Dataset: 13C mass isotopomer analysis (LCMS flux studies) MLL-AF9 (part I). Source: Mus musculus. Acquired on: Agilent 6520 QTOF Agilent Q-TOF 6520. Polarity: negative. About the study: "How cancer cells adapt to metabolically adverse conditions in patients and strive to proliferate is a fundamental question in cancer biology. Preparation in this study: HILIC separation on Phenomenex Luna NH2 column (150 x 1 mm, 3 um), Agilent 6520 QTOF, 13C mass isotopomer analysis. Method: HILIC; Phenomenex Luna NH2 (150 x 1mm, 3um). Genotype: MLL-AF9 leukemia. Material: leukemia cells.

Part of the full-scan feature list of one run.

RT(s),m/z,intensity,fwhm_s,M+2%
2025,249.974,1.2e3,39,-
2027,235.179,2.7e3,23,-
2027,259.920,1.3e3,133,-
2028,679.543,1.5e3,11,-
2030,345.086,2.5e3,7,-
2030,660.557,2.0e3,85,-
2030,445.227,1.5e3,18,-
2031,824.516,2.2e3,14,-
2031,669.603,1.8e3,155,-
2031,892.628,1.4e3,36,-
2031,388.130,1.4e3,145,-
2031,704.574,1.2e3,23,-
2033,176.044,1.5e3,52,-
2036,466.144,2.1e3,15,-
2040,423.091,1.5e3,32,-
2040,690.510,1.3e3,75,-
2040,786.551,1.2e3,62,-
2042,836.627,1.3e3,44,-
2043,389.307,1.3e3,45,-
2044,639.210,1.2e3,26,-
2045,657.545,1.7e3,34,-
2048,330.081,1.6e3,21,-
2048,840.497,1.2e3,12,-
2049,466.151,2.0e3,34,-
2049,629.528,1.7e3,22,-
2049,664.538,1.3e3,36,-
2050,825.506,1.5e3,27,-
2053,345.088,2.6e3,16,-
2053,629.516,1.7e3,17,-
2054,687.598,1.8e3,24,-
2055,211.078,1.5e3,26,-
2056,465.151,5.6e3,35,-
2056,660.549,1.7e3,15,-
2056,704.587,1.3e3,18,-
2056,445.229,1.3e3,35,-
2058,303.232,1.2e3,35,-
2062,865.604,1.5e3,12,-
2064,249.972,1.2e3,4,-
2066,466.153,1.9e3,10,-
2067,330.081,1.2e3,21,-
2068,388.132,1.2e3,54,-
2068,838.529,1.2e3,100,-
2069,345.093,2.3e3,13,-
2071,865.586,1.4e3,7,-
2071,840.504,1.4e3,33,-
2077,820.588,3.2e3,23,-
2078,330.085,1.2e3,13,-
2079,704.589,1.3e3,11,-
2079,390.823,1.2e3,26,-
2082,517.277,1.2e3,17,-
2088,785.557,1.2e3,122,-
2090,657.546,1.6e3,12,-
2092,660.560,1.7e3,15,-
